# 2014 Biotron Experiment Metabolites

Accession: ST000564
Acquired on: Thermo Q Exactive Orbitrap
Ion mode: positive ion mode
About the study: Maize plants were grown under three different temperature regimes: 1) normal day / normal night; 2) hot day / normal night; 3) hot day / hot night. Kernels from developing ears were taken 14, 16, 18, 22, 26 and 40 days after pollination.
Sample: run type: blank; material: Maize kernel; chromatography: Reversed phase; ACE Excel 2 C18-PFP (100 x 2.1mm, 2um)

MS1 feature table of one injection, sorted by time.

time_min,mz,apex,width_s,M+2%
16.40,133.0642,1.6e5,1,-
16.40,107.0607,1.2e5,2,-
16.40,112.0639,1.1e5,1,-
16.40,86.0246,9.7e4,2,-
16.40,95.0609,6.5e4,1,-
16.40,110.0481,6.3e4,2,-
16.51,120.0561,8.9e5,2,3
16.51,134.0713,4.5e5,1,-
16.51,161.0824,4.0e5,3,-
16.51,140.0585,1.0e5,3,-
16.51,132.0565,6.5e4,3,-
16.51,123.0791,1.5e6,3,-
16.51,94.0529,1.1e6,2,-
16.51,82.0530,1.1e6,3,1
16.51,81.0456,6.5e5,2,-
16.51,85.0403,5.3e5,2,1
16.51,149.0822,3.8e5,3,-
16.51,80.0378,2.9e5,2,-
16.51,93.0453,2.8e5,2,-
16.51,79.0297,2.7e5,3,-
16.51,91.0296,1.3e5,2,-
16.51,92.0378,8.6e4,2,-
16.51,86.0246,5.5e4,2,-
16.61,120.0562,6.8e5,2,3
16.61,134.0715,2.4e5,2,-
16.62,161.0825,3.0e5,2,-
16.63,123.0792,1.5e6,2,-
16.63,82.0531,1.2e6,2,1
16.63,94.0529,1.0e6,3,-
16.63,81.0455,6.5e5,2,-
16.63,85.0403,4.3e5,2,-
16.63,149.0823,3.4e5,2,-
16.63,80.0377,2.9e5,2,-
16.63,93.0453,2.6e5,3,-
16.63,79.0298,2.3e5,3,-
16.63,91.0296,1.2e5,3,-
16.63,140.0584,8.1e4,3,-
16.63,92.0378,7.3e4,3,-
16.71,135.0797,9.4e5,3,-
16.71,123.0791,5.4e5,3,-
16.71,82.0531,3.2e5,2,-
16.71,94.0529,2.5e5,3,-
16.71,149.0823,1.3e5,3,-
16.71,161.0824,1.1e5,3,-
16.71,85.0403,9.3e4,3,-
16.72,81.0452,1.4e5,3,-
16.72,80.0374,6.4e4,4,-
16.72,93.0453,6.0e4,4,-
16.72,79.0296,6.0e4,4,-
16.80,82.0532,6.7e5,2,-
16.80,94.0531,6.0e5,2,-
16.80,81.0453,3.5e5,2,-
16.80,85.0405,2.0e5,2,-
16.80,80.0375,1.5e5,2,-
16.80,93.0455,1.5e5,2,-
16.80,79.0297,1.4e5,2,-
16.80,91.0298,6.6e4,2,-
16.81,135.0800,1.1e6,2,-
16.81,123.0794,6.3e5,3,-
16.81,120.0563,2.7e5,2,4
16.81,161.0828,1.5e5,2,-
16.81,149.0826,1.5e5,2,-
16.87,149.0826,8.1e4,4,-
16.89,82.0532,2.9e5,4,-
16.89,94.0531,2.4e5,3,-
16.89,81.0453,1.4e5,3,-
16.89,93.0456,6.3e4,2,-
16.89,80.0375,6.0e4,4,-
16.89,79.0298,5.9e4,2,-
16.98,123.0793,3.8e5,2,-
16.98,82.0532,2.8e5,2,-
16.98,94.0530,2.2e5,2,-
16.98,81.0452,1.3e5,2,-
16.98,85.0404,7.8e4,2,-
16.98,149.0825,7.2e4,2,-
16.98,93.0454,5.5e4,2,-
16.99,135.0800,6.4e5,3,-
16.99,120.0563,1.7e5,3,-
16.99,161.0827,7.3e4,3,-
17.08,135.0797,5.9e5,4,-
17.08,123.0791,3.4e5,4,-
17.08,82.0531,2.1e5,3,-
17.08,120.0561,1.9e5,3,3
17.08,161.0824,6.9e4,4,-
17.08,149.0823,6.2e4,4,-
17.08,85.0404,5.5e4,2,-
17.09,94.0529,1.7e5,2,-
17.09,81.0452,9.5e4,2,-
17.19,135.0797,4.1e5,5,-
17.19,123.0791,2.9e5,4,-
17.19,82.0530,1.9e5,4,-
17.19,94.0529,1.5e5,2,-
17.19,81.0451,8.5e4,4,-
17.27,135.0805,3.4e5,5,-
17.27,123.0797,2.2e5,4,-
17.38,135.0800,6.0e5,2,-
17.38,123.0793,4.1e5,2,-
17.38,82.0532,3.0e5,2,-
17.38,94.0530,2.4e5,2,-
17.38,120.0563,1.7e5,2,3
17.38,81.0453,1.3e5,2,-
17.38,161.0827,8.1e4,2,-
17.38,85.0404,7.4e4,2,-
17.38,149.0825,7.0e4,2,-
17.38,93.0454,6.4e4,1,-
17.38,80.0374,6.4e4,2,-
17.38,79.0297,6.0e4,2,-
17.49,120.0562,1.1e5,2,-
17.57,82.0532,1.5e5,3,-
17.57,81.0453,6.2e4,3,-
17.81,123.0793,2.1e5,5,-
17.81,120.0562,1.3e5,3,-
17.83,135.0799,3.6e5,5,-
17.84,82.0532,1.3e5,5,-
17.84,94.0530,9.7e4,3,-
17.93,123.0796,2.6e5,3,-
17.93,82.0533,1.3e5,2,-
17.93,94.0532,7.2e4,2,-
17.93,135.0802,4.9e5,3,-
17.93,120.0566,1.7e5,2,3
17.93,161.0831,5.3e4,3,-
18.06,82.0534,8.2e4,5,-
18.14,82.0534,7.1e4,3,-
18.26,123.0796,1.3e5,5,-
18.26,82.0534,9.0e4,5,-
18.36,135.0803,2.5e5,3,-
18.36,123.0796,1.7e5,3,-
18.36,82.0534,1.2e5,3,-
18.36,94.0532,8.3e4,3,-
18.36,120.0566,7.3e4,3,-
18.46,123.0796,1.3e5,3,-
18.46,82.0534,8.6e4,3,-
18.57,82.0534,9.2e4,2,-
18.57,94.0532,5.9e4,2,-
18.58,135.0803,1.9e5,2,-
18.58,123.0796,1.5e5,2,-
18.58,120.0566,6.0e4,2,-
18.68,135.0799,3.6e5,1,-
18.68,123.0792,2.5e5,1,-
18.68,82.0531,1.8e5,1,-
18.68,94.0529,1.4e5,1,-
18.68,120.0562,1.2e5,1,3
18.68,81.0452,7.1e4,1,-
18.87,123.0791,1.3e5,3,-
18.88,82.0530,7.5e4,3,-
18.88,94.0529,5.5e4,2,-
18.97,135.0798,1.4e5,4,-
18.97,123.0791,1.3e5,2,-
18.97,82.0531,1.0e5,2,-
18.97,94.0529,6.5e4,2,-
19.15,135.0797,1.2e5,3,-
19.15,123.0792,8.5e4,4,-
19.15,82.0531,7.1e4,4,-
19.15,94.0529,5.3e4,1,-
19.26,135.0797,9.2e4,4,-
19.26,123.0791,7.3e4,2,-
19.26,82.0530,5.6e4,2,-
19.33,123.0791,7.6e4,3,-
19.53,123.0791,1.0e5,2,-
19.53,82.0531,7.3e4,2,-
19.64,123.0792,7.2e4,3,-
19.64,82.0531,6.3e4,1,-
19.76,135.0798,1.3e5,3,-
19.76,123.0791,8.9e4,3,-
19.76,82.0531,7.7e4,2,-
19.76,94.0529,5.4e4,1,-
19.87,123.0792,6.7e4,4,-
